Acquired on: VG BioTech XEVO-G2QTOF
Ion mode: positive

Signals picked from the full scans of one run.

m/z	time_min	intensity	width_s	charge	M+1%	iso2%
157.018	1.73	2.7e2	1	-	-	-
251.641	1.74	3.7e2	2	-	-	-
113.963	1.74	2.4e2	7	-	-	-
186.955	1.74	2.3e2	6	-	-	-
277.067	1.74	1.2e2	2	-	-	-
281.224	1.74	1.8e2	4	-	-	-
438.980	1.74	1.2e2	4	-	-	-
213.980	1.75	2.9e2	6	-	-	-
424.094	1.75	1.8e2	3	-	-	-
277.035	1.75	1.2e2	2	-	-	-
217.949	1.75	1.8e2	5	-	-	-
213.974	1.75	1.2e2	5	-	-	-
277.063	1.75	1.1e2	2	-	-	-
183.090	1.76	2.1e2	3	-	-	-
242.625	1.76	1.9e2	4	-	-	-
166.059	1.76	1.5e2	2	-	-	-
438.985	1.76	1.1e2	2	-	-	-
112.098	1.76	1.1e2	3	-	-	-
157.010	1.76	4.0e2	5	-	-	-
408.006	1.76	2.3e2	4	-	-	-
202.944	1.76	1.2e2	6	-	-	-
242.064	1.76	1.1e2	3	-	-	-
319.987	1.77	3.8e2	3	-	-	-
289.971	1.77	2.9e2	3	-	-	-
73.027	1.77	1.3e2	3	-	-	-
136.075	1.78	3.4e2	4	-	-	-
202.954	1.78	3.1e2	9	-	-	-
147.042	1.78	2.0e2	4	-	-	-
183.082	1.78	1.7e2	5	-	-	-
140.106	1.78	1.4e2	4	-	-	-
272.146	1.78	1.1e2	3	-	-	-
175.087	1.78	2.8e2	3	-	-	-
407.992	1.78	1.8e2	4	-	-	-
217.954	1.78	1.5e2	2	-	-	-
213.986	1.78	1.5e2	4	-	-	-
275.570	1.79	1.1e2	4	-	-	-
184.987	1.79	1.1e2	5	-	-	-
142.122	1.80	4.0e2	4	-	-	-
241.155	1.80	3.4e2	6	-	-	-
112.094	1.80	1.3e2	5	-	-	-
251.641	1.81	1.4e2	7	-	-	-
201.962	1.81	1.1e2	3	-	-	-
182.983	1.81	3.1e2	1	-	-	-
307.585	1.81	3.0e2	4	-	-	-
335.946	1.81	1.5e2	3	-	-	-
101.027	1.81	1.5e2	1	-	-	-
242.983	1.81	1.3e2	2	-	-	-
184.984	1.82	1.9e2	3	-	-	-
352.136	1.82	1.3e2	5	-	-	-
275.128	1.82	1.2e2	3	-	-	-
308.197	1.83	2.8e2	6	-	-	-
182.961	1.83	1.5e2	6	-	-	-
308.087	1.83	4.0e2	4	-	-	-
202.950	1.83	3.0e2	5	-	-	-
163.039	1.83	2.5e2	4	-	-	-
176.090	1.83	1.3e2	5	-	-	-
308.191	1.83	1.1e2	6	-	-	-
136.063	1.84	2.5e2	4	-	-	-
148.058	1.84	1.8e2	8	-	-	-
176.033	1.84	1.3e2	6	-	-	-
291.944	1.84	1.2e2	6	-	-	-
318.113	1.84	1.1e2	2	-	-	-
202.955	1.88	1.9e2	5	-	-	-
111.009	1.88	1.6e2	5	-	-	-
184.976	1.89	1.1e2	6	-	-	-
169.978	1.89	2.3e2	7	-	-	-
154.990	1.90	1.4e2	2	-	-	-
201.167	1.91	3.0e2	4	-	-	-
110.019	1.91	2.7e2	3	-	-	-
284.096	1.91	3.6e2	1	-	-	-
169.981	1.91	2.0e2	2	-	-	-
242.987	1.92	1.5e2	5	-	-	-
197.986	1.92	1.2e2	2	-	-	-
182.984	1.93	3.6e2	3	-	-	-
186.956	1.93	3.2e2	8	-	-	-
148.061	1.93	1.4e2	2	-	-	-
137.046	1.93	1.2e2	4	-	-	-
251.140	1.93	1.8e2	2	-	-	-
96.962	1.93	1.1e2	1	-	-	-
142.125	1.94	2.7e2	4	-	-	-
159.968	1.94	1.4e2	2	-	-	-
476.127	1.94	3.9e2	3	-	-	-
157.012	1.94	3.0e2	1	-	-	-
291.955	1.94	2.0e2	4	-	-	-
98.985	1.94	1.1e2	2	-	-	-
182.988	1.94	3.7e2	1	-	-	-
125.066	1.95	1.2e2	1	-	-	-
307.088	1.95	3.3e2	4	-	-	-
476.117	1.96	3.1e2	3	-	-	-
232.985	1.96	2.6e2	2	-	-	-
157.009	1.96	1.8e2	5	-	-	-
189.963	1.96	1.5e2	2	-	-	-
308.097	1.96	2.6e2	4	-	-	-
113.966	1.96	1.8e2	2	-	-	-
89.506	1.96	1.7e2	2	-	-	-
152.059	1.96	1.4e2	2	-	-	-
149.043	1.96	1.3e2	1	-	-	-
204.986	1.97	2.0e2	3	-	-	-
374.118	1.97	1.0e2	2	-	-	-
75.026	1.97	1.5e2	1	-	-	-
127.041	1.97	1.3e2	2	-	-	-
147.928	1.97	1.2e2	2	-	-	-
202.949	1.98	2.8e2	2	-	-	-
302.086	1.98	1.6e2	1	-	-	-
291.083	1.98	2.0e2	6	-	-	-
308.084	1.98	1.8e2	2	-	-	-
129.137	1.98	1.2e2	1	-	-	-
166.087	1.98	2.8e2	5	-	-	-
308.090	1.98	2.7e2	3	-	-	-
114.053	1.98	1.2e2	2	-	-	-
151.039	1.98	1.1e2	4	-	-	-
309.200	1.99	1.7e2	1	-	-	-
111.020	1.99	3.1e2	2	-	-	-
125.067	1.99	1.6e2	2	-	-	-
102.034	1.99	1.2e2	2	-	-	-
202.951	2.00	3.7e2	10	-	-	-
182.989	2.00	2.8e2	1	-	-	-
111.008	2.00	1.6e2	2	-	-	-
129.142	2.00	1.3e2	2	-	-	-
605.235	2.00	3.3e2	2	-	-	-
157.008	2.00	1.4e2	2	-	-	-
146.165	2.01	3.8e2	5	-	-	-
164.041	2.01	2.0e2	3	-	-	-
232.092	2.01	1.4e2	2	-	-	-
163.082	2.01	1.3e2	3	-	-	-
157.013	2.01	3.0e2	3	-	-	-
89.507	2.01	1.9e2	3	-	-	-
200.169	2.01	1.5e2	3	-	-	-
98.983	2.01	1.3e2	6	-	-	-
175.087	2.02	2.6e2	4	-	-	-
251.139	2.02	1.9e2	3	-	-	-
184.985	2.02	1.3e2	3	-	-	-
163.090	2.02	3.0e2	3	-	-	-
148.061	2.02	2.2e2	4	-	-	-
199.984	2.04	1.8e2	3	-	-	-
135.067	2.04	1.8e2	2	-	-	-
120.080	2.04	1.7e2	4	-	-	-
353.132	2.04	1.2e2	4	-	-	-
171.994	2.05	3.0e2	3	-	-	-
138.999	2.06	2.9e2	5	-	-	-
242.985	2.06	1.9e2	3	-	-	-
209.092	2.06	1.5e2	4	-	-	-
147.028	2.07	2.2e2	5	-	-	-
199.991	2.07	1.8e2	4	-	-	-
156.964	2.07	1.6e2	1	-	-	-
169.976	2.07	3.3e2	4	-	-	-
476.132	2.07	2.1e2	6	-	-	-
371.149	2.07	1.7e2	2	-	-	-
361.187	2.07	1.7e2	3	-	-	-
127.039	2.07	1.5e2	1	-	-	-
242.980	2.07	2.1e2	2	-	-	-
158.002	2.07	1.2e2	3	-	-	-
130.049	2.08	2.7e2	7	-	-	-
239.170	2.08	2.6e2	2	-	-	-
318.039	2.08	2.0e2	2	-	-	-
350.091	2.08	1.8e2	2	-	-	-
607.245	2.08	1.6e2	3	-	-	-
361.179	2.08	2.1e2	2	-	-	-
172.579	2.08	1.8e2	4	-	-	-
239.180	2.08	1.5e2	1	-	-	-
210.076	2.09	2.0e2	3	-	-	-
308.096	2.09	1.8e2	2	-	-	-
252.146	2.09	1.8e2	3	-	-	-
182.985	2.09	3.8e2	16	-	-	-
171.991	2.09	2.4e2	2	-	-	-
308.088	2.09	2.1e2	3	-	-	-
539.136	2.09	2.0e2	2	-	-	-
131.071	2.09	1.7e2	3	-	-	-
209.037	2.09	1.1e2	3	-	-	-
251.147	2.10	2.6e2	3	-	-	-
307.079	2.10	2.3e2	3	-	-	-
171.988	2.10	1.2e2	4	-	-	-
112.019	2.10	1.2e2	9	-	-	-
188.955	2.10	1.2e2	6	-	-	-
113.059	2.10	1.2e2	5	-	-	-
175.023	2.10	1.0e2	2	-	-	-
151.035	2.10	1.2e2	1	-	-	-
182.962	2.11	1.3e2	5	-	-	-
98.984	2.11	1.3e2	2	-	-	-
147.028	2.12	2.1e2	3	-	-	-
184.980	2.12	1.4e2	3	-	-	-
286.135	2.12	1.9e2	5	-	-	-
540.126	2.12	1.6e2	5	-	-	-
352.226	2.12	1.3e2	3	-	-	-
88.113	2.13	1.7e2	4	-	-	-
382.197	2.13	1.6e2	2	-	-	-
157.014	2.13	1.4e2	7	-	-	-
293.113	2.13	1.4e2	3	-	-	-
169.980	2.14	2.6e2	4	-	-	-
153.137	2.14	1.3e2	4	-	-	-
382.185	2.14	3.3e2	4	-	-	-
112.017	2.14	1.5e2	3	-	-	-
350.092	2.15	2.5e2	4	2	47	-
148.058	2.15	1.1e2	3	-	-	-
619.205	2.15	1.5e2	2	-	-	-
345.141	2.15	1.2e2	1	-	-	-
127.070	2.16	3.0e2	2	-	-	-
467.055	2.16	3.0e2	6	-	-	-
182.077	2.16	1.7e2	3	-	-	-
89.508	2.16	1.4e2	5	-	-	-
